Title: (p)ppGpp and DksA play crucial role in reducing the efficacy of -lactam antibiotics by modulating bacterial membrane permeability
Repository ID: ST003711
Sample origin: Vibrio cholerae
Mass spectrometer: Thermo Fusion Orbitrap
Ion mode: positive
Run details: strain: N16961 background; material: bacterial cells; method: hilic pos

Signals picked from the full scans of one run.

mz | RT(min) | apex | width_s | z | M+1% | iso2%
277.1047 | 1.46 | 3.1e4 | 14 | - | - | -
218.9433 | 1.46 | 2.8e4 | 21 | - | - | -
120.9663 | 1.46 | 1.6e4 | 18 | - | - | -
194.1176 | 1.46 | 1.5e4 | 28 | - | - | -
283.1750 | 1.46 | 9.4e3 | 11 | - | - | -
316.2232 | 1.49 | 2.6e4 | 12 | - | - | -
227.1754 | 1.49 | 2.5e4 | 12 | - | - | -
158.0125 | 1.49 | 2.2e4 | 20 | - | - | -
256.1755 | 1.49 | 1.4e4 | 11 | - | - | -
94.9297 | 1.49 | 1.4e4 | 14 | - | - | -
200.0230 | 1.49 | 9.2e3 | 12 | - | - | -
540.5175 | 1.49 | 7.3e3 | 12 | - | - | -
142.0350 | 1.49 | 6.2e3 | 7 | - | - | -
124.0870 | 1.49 | 5.4e3 | 23 | - | - | -
336.6906 | 1.52 | 7.6e4 | 18 | - | - | -
138.9384 | 1.52 | 4.1e4 | 30 | - | - | -
138.0914 | 1.52 | 2.7e4 | 12 | - | - | -
318.7196 | 1.52 | 2.5e4 | 18 | - | - | -
164.9351 | 1.52 | 2.4e4 | 16 | - | - | -
116.8910 | 1.52 | 2.1e4 | 20 | - | - | -
414.6180 | 1.52 | 1.8e4 | 16 | - | - | -
472.5764 | 1.52 | 1.6e4 | 16 | - | - | -
398.6440 | 1.52 | 1.6e4 | 18 | - | - | -
371.3157 | 1.52 | 1.4e4 | 44 | - | - | -
330.2387 | 1.52 | 1.3e4 | 14 | - | - | -
248.7813 | 1.52 | 1.3e4 | 18 | - | - | -
466.5844 | 1.52 | 1.2e4 | 16 | - | - | -
482.5586 | 1.52 | 1.2e4 | 12 | - | - | -
454.6050 | 1.52 | 1.2e4 | 12 | - | - | -
616.4473 | 1.52 | 9.1e3 | 11 | - | - | -
739.5308 | 1.52 | 8.8e3 | 12 | - | - | -
324.7115 | 1.52 | 8.8e3 | 16 | - | - | -
280.1404 | 1.52 | 8.3e3 | 11 | - | - | -
490.5480 | 1.52 | 7.9e3 | 12 | - | - | -
636.4157 | 1.52 | 7.7e3 | 11 | - | - | -
437.1936 | 1.52 | 7.4e3 | 16 | - | - | -
298.7259 | 1.52 | 7.0e3 | 12 | - | - | -
187.1264 | 1.52 | 6.7e3 | 52 | - | - | -
262.7580 | 1.55 | 7.6e4 | 18 | - | - | -
234.9172 | 1.55 | 5.3e4 | 21 | - | - | -
334.6934 | 1.55 | 5.0e4 | 18 | - | - | -
486.5531 | 1.55 | 3.2e4 | 14 | - | - | -
122.9246 | 1.55 | 3.2e4 | 30 | - | - | -
189.0524 | 1.55 | 3.1e4 | 16 | - | - | -
484.5558 | 1.55 | 3.0e4 | 14 | - | - | -
151.0965 | 1.55 | 2.3e4 | 16 | - | - | -
299.1983 | 1.55 | 2.2e4 | 32 | - | - | -
488.5505 | 1.55 | 1.9e4 | 14 | - | - | -
546.5090 | 1.55 | 1.3e4 | 12 | - | - | -
134.0812 | 1.55 | 1.2e4 | 12 | - | - | -
220.9016 | 1.55 | 1.2e4 | 14 | - | - | -
435.3159 | 1.55 | 1.1e4 | 19 | - | - | -
236.9153 | 1.55 | 1.1e4 | 25 | - | - | -
304.7428 | 1.55 | 9.3e3 | 18 | - | - | -
89.0598 | 1.55 | 7.9e3 | 18 | - | - | -
376.6780 | 1.55 | 6.9e3 | 12 | - | - | -
569.5335 | 1.55 | 6.7e3 | 9 | - | - | -
564.4804 | 1.55 | 6.6e3 | 12 | - | - | -
622.4387 | 1.55 | 6.5e3 | 11 | - | - | -
124.9227 | 1.55 | 6.4e3 | 9 | - | - | -
308.8499 | 1.55 | 6.2e3 | 11 | - | - | -
354.2258 | 1.55 | 6.2e3 | 9 | - | - | -
273.8032 | 1.55 | 6.1e3 | 11 | - | - | -
302.7455 | 1.55 | 6.1e3 | 14 | - | - | -
130.0863 | 1.55 | 5.4e3 | 12 | - | - | -
260.7609 | 1.58 | 7.0e4 | 18 | - | - | -
114.8939 | 1.58 | 5.9e4 | 21 | - | - | -
320.7167 | 1.58 | 4.2e4 | 18 | - | - | -
246.7840 | 1.58 | 3.1e4 | 20 | - | - | -
231.0994 | 1.58 | 3.1e4 | 32 | - | - | -
468.5818 | 1.58 | 3.0e4 | 16 | - | - | -
396.6466 | 1.58 | 3.0e4 | 16 | - | - | -
297.1326 | 1.58 | 2.5e4 | 21 | - | - | -
96.9219 | 1.58 | 2.4e4 | 23 | - | - | -
408.6260 | 1.58 | 2.3e4 | 14 | - | - | -
188.8252 | 1.58 | 2.2e4 | 20 | - | - | -
340.6854 | 1.58 | 2.0e4 | 16 | - | - | -
361.7124 | 1.58 | 1.6e4 | 14 | - | - | -
289.1413 | 1.58 | 1.4e4 | 18 | - | - | -
618.4440 | 1.58 | 1.3e4 | 12 | - | - | -
79.9899 | 1.58 | 1.2e4 | 25 | - | - | -
495.6008 | 1.58 | 1.1e4 | 11 | - | - | -
421.6683 | 1.58 | 1.0e4 | 12 | - | - | -
439.6397 | 1.58 | 9.8e3 | 14 | - | - | -
474.5740 | 1.58 | 8.5e3 | 11 | - | - | -
420.3192 | 1.58 | 8.3e3 | 28 | - | - | -
528.5379 | 1.58 | 7.4e3 | 14 | - | - | -
929.3142 | 1.58 | 7.1e3 | 11 | - | - | -
692.3766 | 1.58 | 7.0e3 | 11 | - | - | -
134.0635 | 1.58 | 6.8e3 | 27 | - | - | -
908.3842 | 1.58 | 6.8e3 | 11 | - | - | -
868.3749 | 1.58 | 6.4e3 | 16 | - | - | -
556.4912 | 1.58 | 5.6e3 | 7 | - | - | -
338.6879 | 1.61 | 5.3e4 | 18 | - | - | -
394.6492 | 1.61 | 3.6e4 | 18 | - | - | -
470.5791 | 1.61 | 3.3e4 | 18 | - | - | -
186.8283 | 1.61 | 3.2e4 | 20 | - | - | -
313.2139 | 1.61 | 3.1e4 | 32 | 1 | 24 | -
244.7870 | 1.61 | 3.0e4 | 20 | - | - | -
287.7798 | 1.61 | 2.3e4 | 14 | - | - | -
392.6519 | 1.61 | 2.1e4 | 16 | - | - | -
544.5116 | 1.61 | 2.1e4 | 14 | - | - | -
202.2165 | 1.61 | 2.0e4 | 18 | - | - | -
363.7097 | 1.61 | 1.8e4 | 14 | - | - | -
271.1306 | 1.61 | 1.8e4 | 32 | - | - | -
560.4857 | 1.61 | 1.7e4 | 14 | - | - | -
562.4832 | 1.61 | 1.5e4 | 14 | - | - | -
558.4885 | 1.61 | 1.4e4 | 14 | - | - | -
347.7358 | 1.61 | 1.3e4 | 14 | - | - | -
378.6752 | 1.61 | 1.2e4 | 14 | - | - | -
452.6075 | 1.61 | 1.2e4 | 16 | - | - | -
266.7531 | 1.61 | 9.7e3 | 14 | - | - | -
634.4181 | 1.61 | 9.3e3 | 11 | - | - | -
287.2218 | 1.61 | 9.2e3 | 12 | - | - | -
511.5749 | 1.61 | 9.1e3 | 14 | - | - | -
98.9190 | 1.61 | 9.0e3 | 25 | - | - | -
435.6450 | 1.61 | 8.7e3 | 11 | - | - | -
116.0529 | 1.61 | 8.4e3 | 27 | - | - | -
456.6028 | 1.61 | 7.2e3 | 14 | - | - | -
430.2436 | 1.61 | 7.1e3 | 30 | - | - | -
862.5308 | 1.61 | 7.0e3 | 12 | - | - | -
215.8446 | 1.61 | 6.9e3 | 12 | - | - | -
445.1203 | 1.61 | 6.8e3 | 16 | - | - | -
901.4316 | 1.61 | 6.8e3 | 16 | - | - | -
906.3866 | 1.61 | 6.7e3 | 14 | - | - | -
325.8820 | 1.61 | 6.3e3 | 9 | - | - | -
587.5050 | 1.61 | 6.1e3 | 9 | - | - | -
410.6233 | 1.64 | 4.2e4 | 16 | - | - | -
412.6205 | 1.64 | 3.4e4 | 20 | - | - | -
139.9147 | 1.64 | 2.7e4 | 16 | - | - | -
322.7140 | 1.64 | 2.5e4 | 16 | - | - | -
289.7770 | 1.64 | 2.0e4 | 14 | - | - | -
297.0584 | 1.64 | 1.9e4 | 44 | - | - | -
69.0449 | 1.64 | 1.8e4 | 14 | - | - | -
542.5143 | 1.64 | 1.7e4 | 14 | - | - | -
213.8473 | 1.64 | 1.7e4 | 16 | - | - | -
437.6423 | 1.64 | 1.5e4 | 14 | - | - | -
345.7385 | 1.64 | 1.1e4 | 12 | - | - | -
365.7072 | 1.64 | 9.7e3 | 14 | - | - | -
423.6657 | 1.64 | 8.9e3 | 11 | - | - | -
251.9494 | 1.64 | 8.5e3 | 9 | - | - | -
505.1836 | 1.64 | 8.0e3 | 16 | - | - | -
199.1692 | 1.64 | 7.8e3 | 75 | - | - | -
419.6710 | 1.64 | 7.7e3 | 11 | - | - | -
349.7332 | 1.64 | 7.7e3 | 7 | - | - | -
632.4209 | 1.64 | 7.5e3 | 11 | - | - | -
903.4288 | 1.64 | 7.2e3 | 12 | - | - | -
721.5065 | 1.64 | 7.2e3 | 14 | - | - | -
127.1230 | 1.64 | 7.2e3 | 18 | - | - | -
530.5350 | 1.64 | 7.1e3 | 11 | - | - | -
168.1230 | 1.64 | 6.7e3 | 12 | - | - | -
284.8054 | 1.64 | 6.5e3 | 12 | - | - | -
289.2374 | 1.64 | 5.8e3 | 28 | - | - | -
137.9435 | 1.64 | 5.7e3 | 14 | - | - | -
264.7554 | 1.67 | 3.4e4 | 16 | - | - | -
261.0736 | 1.67 | 1.2e4 | 7 | - | - | -
170.8544 | 1.67 | 1.0e4 | 16 | - | - | -
526.5402 | 1.67 | 8.3e3 | 12 | - | - | -
922.3609 | 1.67 | 8.1e3 | 14 | - | - | -
108.0557 | 1.67 | 5.9e3 | 16 | - | - | -
112.0758 | 1.67 | 5.5e3 | 74 | - | - | -
484.2541 | 1.70 | 3.8e4 | 44 | 1 | 31 | -
838.6433 | 1.70 | 2.3e4 | 11 | - | - | -
840.6403 | 1.70 | 2.0e4 | 9 | - | - | -
859.5727 | 1.70 | 1.9e4 | 11 | - | - | -
824.6662 | 1.70 | 1.6e4 | 5 | - | - | -
861.5699 | 1.70 | 1.6e4 | 18 | - | - | -
843.5984 | 1.70 | 1.3e4 | 12 | - | - | -
880.5020 | 1.70 | 1.3e4 | 14 | - | - | -
842.6377 | 1.70 | 1.3e4 | 12 | - | - | -
820.6726 | 1.70 | 1.2e4 | 9 | - | - | -
878.5050 | 1.70 | 1.1e4 | 18 | - | - | -
866.5252 | 1.70 | 1.1e4 | 14 | - | - | -
882.4990 | 1.70 | 1.1e4 | 18 | - | - | -
845.5960 | 1.70 | 1.1e4 | 14 | - | - | -
841.6014 | 1.70 | 1.0e4 | 14 | - | - | -
864.5279 | 1.70 | 9.8e3 | 12 | - | - | -
905.4259 | 1.70 | 9.2e3 | 14 | - | - | -
317.3243 | 1.70 | 8.5e3 | 11 | - | - | -
884.4967 | 1.70 | 7.9e3 | 14 | - | - | -
889.4521 | 1.70 | 7.9e3 | 14 | - | - | -
245.0996 | 1.70 | 7.6e3 | 9 | - | - | -
202.1801 | 1.70 | 6.9e3 | 44 | - | - | -
899.4345 | 1.70 | 6.8e3 | 14 | - | - | -
267.1720 | 1.70 | 5.4e3 | 16 | - | - | -
775.8551 | 1.72 | 7.0e4 | 9 | - | - | -
347.3349 | 1.72 | 6.9e4 | 11 | - | - | -
777.8522 | 1.72 | 6.5e4 | 9 | - | - | -
773.8578 | 1.72 | 5.6e4 | 11 | - | - | -
796.7842 | 1.72 | 5.5e4 | 7 | - | - | -
798.7814 | 1.72 | 4.1e4 | 9 | - | - | -
779.8494 | 1.72 | 3.6e4 | 7 | - | - | -
817.7136 | 1.72 | 3.6e4 | 7 | - | - | -
794.7873 | 1.72 | 3.6e4 | 7 | - | - | -
771.8609 | 1.72 | 3.5e4 | 5 | - | - | -
800.7788 | 1.72 | 3.1e4 | 7 | - | - | -
819.7112 | 1.72 | 3.1e4 | 7 | - | - | -
815.7168 | 1.72 | 2.4e4 | 7 | - | - | -
176.0376 | 1.72 | 2.3e4 | 14 | - | - | -
680.4802 | 1.72 | 2.0e4 | 34 | - | - | -
792.7905 | 1.72 | 2.0e4 | 5 | - | - | -
821.7079 | 1.72 | 1.9e4 | 9 | - | - | -
801.7400 | 1.72 | 1.5e4 | 9 | - | - | -
822.6693 | 1.72 | 1.5e4 | 7 | - | - | -
836.6458 | 1.72 | 1.4e4 | 9 | - | - | -
803.7371 | 1.72 | 1.4e4 | 7 | - | - | -
857.5757 | 1.72 | 9.7e3 | 18 | - | - | -
284.2949 | 1.72 | 9.4e3 | 18 | - | - | -
402.2125 | 1.72 | 8.4e3 | 19 | - | - | -
285.0982 | 1.72 | 8.2e3 | 19 | - | - | -
342.3731 | 1.72 | 8.0e3 | 7 | - | - | -
269.0995 | 1.72 | 7.0e3 | 37 | - | - | -
381.2174 | 1.72 | 6.4e3 | 16 | - | - | -
215.1254 | 1.72 | 6.4e3 | 18 | - | - | -
169.1336 | 1.72 | 6.4e3 | 9 | - | - | -
125.1074 | 1.72 | 6.1e3 | 9 | - | - | -
255.2432 | 1.72 | 5.8e3 | 7 | - | - | -
413.2173 | 1.72 | 5.7e3 | 16 | - | - | -
752.9284 | 1.75 | 7.9e4 | 11 | - | - | -
192.1594 | 1.75 | 5.6e4 | 21 | - | - | -
758.9198 | 1.75 | 5.3e4 | 11 | - | - | -
750.9314 | 1.75 | 4.1e4 | 11 | - | - | -
122.0812 | 1.75 | 3.6e4 | 37 | - | - | -
274.3312 | 1.75 | 1.8e4 | 12 | - | - | -
740.9484 | 1.75 | 1.7e4 | 7 | - | - | -
738.9514 | 1.75 | 1.7e4 | 7 | - | - | -
781.8464 | 1.75 | 1.5e4 | 7 | - | - | -
349.0546 | 1.75 | 1.3e4 | 14 | - | - | -
748.9344 | 1.75 | 1.2e4 | 9 | - | - | -
233.0591 | 1.75 | 1.1e4 | 14 | - | - | -
274.3222 | 1.75 | 1.0e4 | 9 | - | - | -
112.0506 | 1.75 | 5.6e3 | 19 | - | - | -
362.3265 | 1.78 | 2.2e4 | 12 | - | - | -
732.9959 | 1.78 | 2.2e4 | 38 | - | - | -
94.0322 | 1.78 | 1.7e4 | 12 | - | - | -
895.0034 | 1.78 | 1.6e4 | 7 | 1 | 64 | -
893.0052 | 1.78 | 1.3e4 | 7 | - | - | -
314.3417 | 1.78 | 1.3e4 | 9 | - | - | -
452.3218 | 1.78 | 7.1e3 | 12 | - | - | -
178.1227 | 1.78 | 6.8e3 | 16 | - | - | -
818.3596 | 1.78 | 6.3e3 | 21 | - | - | -
137.0459 | 1.81 | 5.7e4 | 26 | - | - | -
286.3104 | 1.81 | 4.0e4 | 14 | - | - | -
343.2955 | 1.81 | 2.4e4 | 9 | - | - | -
574.9865 | 1.81 | 2.1e4 | 12 | - | - | -
274.2182 | 1.81 | 2.0e4 | 12 | - | - | -
127.0503 | 1.81 | 1.5e4 | 11 | - | - | -
90.0551 | 1.81 | 1.3e4 | 12 | - | - | -
274.5407 | 1.81 | 1.2e4 | 12 | - | - | -
663.4535 | 1.81 | 9.4e3 | 28 | - | - | -
154.0863 | 1.81 | 7.4e3 | 16 | - | - | -
436.2542 | 1.81 | 6.7e3 | 19 | - | - | -
502.2437 | 1.81 | 6.6e3 | 33 | - | - | -
334.2953 | 1.81 | 6.5e3 | 9 | - | - | -
534.2910 | 1.81 | 6.4e3 | 32 | - | - | -
150.0550 | 1.84 | 5.7e4 | 12 | - | - | -
248.2498 | 1.84 | 2.2e4 | 16 | - | - | -
730.9988 | 1.84 | 1.1e4 | 38 | - | - | -
364.2612 | 1.84 | 1.1e4 | 9 | - | - | -
177.0659 | 1.84 | 8.5e3 | 12 | - | - | -
376.3422 | 1.87 | 9.9e3 | 11 | - | - | -
159.1128 | 1.87 | 5.7e3 | 11 | - | - | -
176.0917 | 1.90 | 2.6e4 | 14 | - | - | -
158.0812 | 1.90 | 1.8e4 | 16 | - | - | -
482.0218 | 1.90 | 1.1e4 | 35 | - | - | -
232.2271 | 1.90 | 1.1e4 | 18 | - | - | -
358.9799 | 1.93 | 8.0e4 | 88 | 1 | 9 | -
170.0812 | 1.93 | 3.2e4 | 16 | - | - | -
741.9844 | 1.93 | 2.6e4 | 42 | - | - | -
716.0253 | 1.93 | 2.1e4 | 40 | - | - | -
272.2949 | 1.93 | 1.3e4 | 17 | - | - | -
722.0162 | 1.93 | 1.2e4 | 37 | - | - | -
148.0969 | 1.93 | 1.2e4 | 14 | - | - | -
519.9865 | 1.93 | 9.0e3 | 35 | - | - | -
219.2085 | 1.93 | 8.3e3 | 17 | - | - | -
678.9967 | 1.93 | 6.5e3 | 31 | - | - | -
448.2542 | 1.93 | 5.6e3 | 32 | - | - | -
113.0346 | 1.93 | 5.5e3 | 12 | - | - | -
562.5250 | 1.96 | 4.3e4 | 38 | - | - | -
618.5238 | 1.96 | 7.5e3 | 35 | - | - | -
207.1591 | 1.96 | 6.1e3 | 19 | - | - | -
724.0136 | 1.96 | 5.7e3 | 29 | - | - | -
565.5206 | 1.99 | 2.9e4 | 38 | - | - | -
147.0765 | 1.99 | 1.5e4 | 14 | - | - | -
494.3242 | 1.99 | 1.4e4 | 16 | - | - | -
482.3244 | 1.99 | 1.4e4 | 10 | - | - | -
484.0187 | 1.99 | 7.7e3 | 33 | - | - | -
290.0025 | 1.99 | 6.2e3 | 29 | - | - | -
360.9772 | 2.02 | 5.0e4 | 52 | - | - | -
119.0856 | 2.02 | 3.5e4 | 10 | - | - | -
724.5298 | 2.02 | 2.8e4 | 37 | - | - | -
161.0921 | 2.02 | 2.5e4 | 16 | - | - | -
305.9764 | 2.02 | 2.4e4 | 40 | - | - | -
311.2581 | 2.02 | 1.5e4 | 12 | - | - | -
349.5135 | 2.02 | 1.3e4 | 25 | - | - | -
457.5171 | 2.02 | 6.1e3 | 31 | - | - | -
313.2738 | 2.02 | 5.8e3 | 10 | - | - | -
560.5279 | 2.05 | 2.1e4 | 31 | - | - | -
518.2647 | 2.05 | 1.7e4 | 14 | - | - | -
199.9699 | 2.05 | 1.1e4 | 38 | - | - | -
455.5202 | 2.05 | 6.8e3 | 28 | - | - | -
245.2669 | 2.05 | 6.2e3 | 12 | - | - | -
454.5215 | 2.05 | 5.6e3 | 14 | - | - | -
564.5220 | 2.07 | 4.0e4 | 38 | - | - | -
492.2487 | 2.07 | 3.1e4 | 14 | 1 | 23 | -
264.1079 | 2.07 | 1.4e4 | 21 | - | - | -
880.0650 | 2.07 | 1.0e4 | 22 | - | - | -
428.0200 | 2.07 | 9.9e3 | 26 | - | - | -
197.9728 | 2.07 | 9.7e3 | 38 | - | - | -
977.0845 | 2.07 | 9.6e3 | 22 | - | - | -
284.0472 | 2.07 | 8.9e3 | 21 | - | - | -
413.9801 | 2.07 | 8.6e3 | 38 | - | - | -
491.2366 | 2.07 | 7.8e3 | 16 | - | - | -
888.5326 | 2.07 | 7.6e3 | 29 | - | - | -
521.9836 | 2.07 | 7.4e3 | 37 | - | - | -
430.0171 | 2.07 | 7.2e3 | 28 | - | - | -
347.5166 | 2.07 | 5.8e3 | 29 | - | - | -
883.5399 | 2.10 | 2.4e4 | 37 | - | - | -
721.5342 | 2.10 | 1.8e4 | 37 | - | - | -
307.9735 | 2.10 | 1.7e4 | 35 | - | - | -
726.5276 | 2.10 | 1.6e4 | 35 | 1 | 57 | -
236.0379 | 2.10 | 1.0e4 | 22 | - | - | -
144.0656 | 2.10 | 9.6e3 | 19 | - | - | -
436.2824 | 2.10 | 8.1e3 | 9 | - | - | -
415.9771 | 2.10 | 7.5e3 | 37 | - | - | -
285.2424 | 2.10 | 6.4e3 | 12 | - | - | -
625.9933 | 2.10 | 6.2e3 | 17 | - | - | -
402.5170 | 2.10 | 5.9e3 | 31 | - | - | -
614.5299 | 2.10 | 5.5e3 | 21 | - | - | -
739.9876 | 2.13 | 7.2e4 | 42 | - | - | -
563.5235 | 2.13 | 4.6e4 | 38 | - | - | -
718.0221 | 2.13 | 2.3e4 | 40 | - | - | -
139.0503 | 2.13 | 2.2e4 | 33 | - | - | -
720.0190 | 2.13 | 2.0e4 | 38 | - | - | -
246.0973 | 2.13 | 1.9e4 | 21 | - | - | -
303.9793 | 2.13 | 1.5e4 | 37 | - | - | -
108.9930 | 2.13 | 1.3e4 | 37 | - | - | -
91.9665 | 2.13 | 1.2e4 | 40 | - | - | -
601.0690 | 2.13 | 1.1e4 | 28 | - | - | -
377.0138 | 2.13 | 7.0e3 | 23 | - | - | -
613.0521 | 2.13 | 7.0e3 | 22 | - | - | -
578.5617 | 2.13 | 6.8e3 | 16 | - | - | -
722.5329 | 2.16 | 2.7e4 | 38 | - | - | -
394.0490 | 2.16 | 2.3e4 | 24 | - | - | -
362.9739 | 2.16 | 2.2e4 | 42 | - | - | -
882.5413 | 2.16 | 2.2e4 | 37 | - | - | -
291.0382 | 2.16 | 1.7e4 | 26 | - | - | -
548.0662 | 2.16 | 1.6e4 | 28 | - | - | -
121.0397 | 2.16 | 1.4e4 | 28 | - | - | -
825.0639 | 2.16 | 8.8e3 | 24 | - | - | -
680.9936 | 2.16 | 8.4e3 | 31 | - | - | -
579.5603 | 2.16 | 8.2e3 | 21 | - | - | -
411.9830 | 2.16 | 8.1e3 | 37 | - | - | -
198.0641 | 2.16 | 8.1e3 | 24 | - | - | -
429.0186 | 2.16 | 7.8e3 | 28 | - | - | -
616.5273 | 2.16 | 7.8e3 | 35 | - | - | -
559.5294 | 2.16 | 7.7e3 | 33 | - | - | -
476.5498 | 2.16 | 7.1e3 | 17 | - | - | -
523.5621 | 2.16 | 5.9e3 | 10 | - | - | -
603.0665 | 2.19 | 5.2e4 | 28 | - | - | -
234.0408 | 2.19 | 3.7e4 | 24 | - | - | -
130.0863 | 2.19 | 3.5e4 | 16 | - | - | -
728.0051 | 2.19 | 3.5e4 | 42 | - | - | -
500.0551 | 2.19 | 2.3e4 | 24 | - | - | -
356.9826 | 2.19 | 2.2e4 | 40 | - | - | -
424.2459 | 2.19 | 2.1e4 | 19 | - | - | -
421.5494 | 2.19 | 1.9e4 | 24 | - | - | -
872.5761 | 2.19 | 1.7e4 | 24 | - | - | -
712.5675 | 2.19 | 1.5e4 | 29 | - | - | -
720.5359 | 2.19 | 1.2e4 | 37 | - | - | -
525.5586 | 2.19 | 1.2e4 | 26 | - | - | -
714.0298 | 2.19 | 1.1e4 | 33 | - | - | -
192.1747 | 2.19 | 1.1e4 | 26 | - | - | -
738.9870 | 2.19 | 1.0e4 | 38 | - | - | -
527.5558 | 2.19 | 9.4e3 | 16 | - | - | -
659.0648 | 2.19 | 8.4e3 | 21 | - | - | -
362.5550 | 2.19 | 8.3e3 | 22 | - | - | -
661.0617 | 2.19 | 7.9e3 | 22 | - | - | -
868.0821 | 2.19 | 7.6e3 | 22 | - | - | -
524.5603 | 2.19 | 7.3e3 | 22 | - | - | -
343.0057 | 2.19 | 6.0e3 | 22 | - | - | -
309.5518 | 2.19 | 5.8e3 | 14 | - | - | -
442.0597 | 2.22 | 5.2e4 | 26 | 1 | 25 | -
418.5537 | 2.22 | 4.8e4 | 26 | - | - | -
656.0697 | 2.22 | 4.5e4 | 28 | - | - | -
664.0576 | 2.22 | 3.3e4 | 28 | - | - | -
312.5472 | 2.22 | 2.9e4 | 24 | - | - | -
723.5320 | 2.22 | 2.6e4 | 38 | - | - | -
884.5382 | 2.22 | 2.4e4 | 38 | 1 | 82 | 73
553.5575 | 2.22 | 2.4e4 | 24 | - | - | -
505.0481 | 2.22 | 2.2e4 | 24 | - | - | -
979.0815 | 2.22 | 1.8e4 | 28 | - | - | -
390.0550 | 2.22 | 1.7e4 | 22 | - | - | -
469.5599 | 2.22 | 1.4e4 | 14 | - | - | -
654.0734 | 2.22 | 1.1e4 | 26 | - | - | -
288.0412 | 2.22 | 8.1e3 | 22 | - | - | -
682.9901 | 2.22 | 5.7e3 | 15 | - | - | -
792.5727 | 2.22 | 5.5e3 | 14 | - | - | -
609.0575 | 2.25 | 6.2e4 | 26 | 1 | 23 | 35
366.5491 | 2.25 | 5.6e4 | 24 | - | - | -
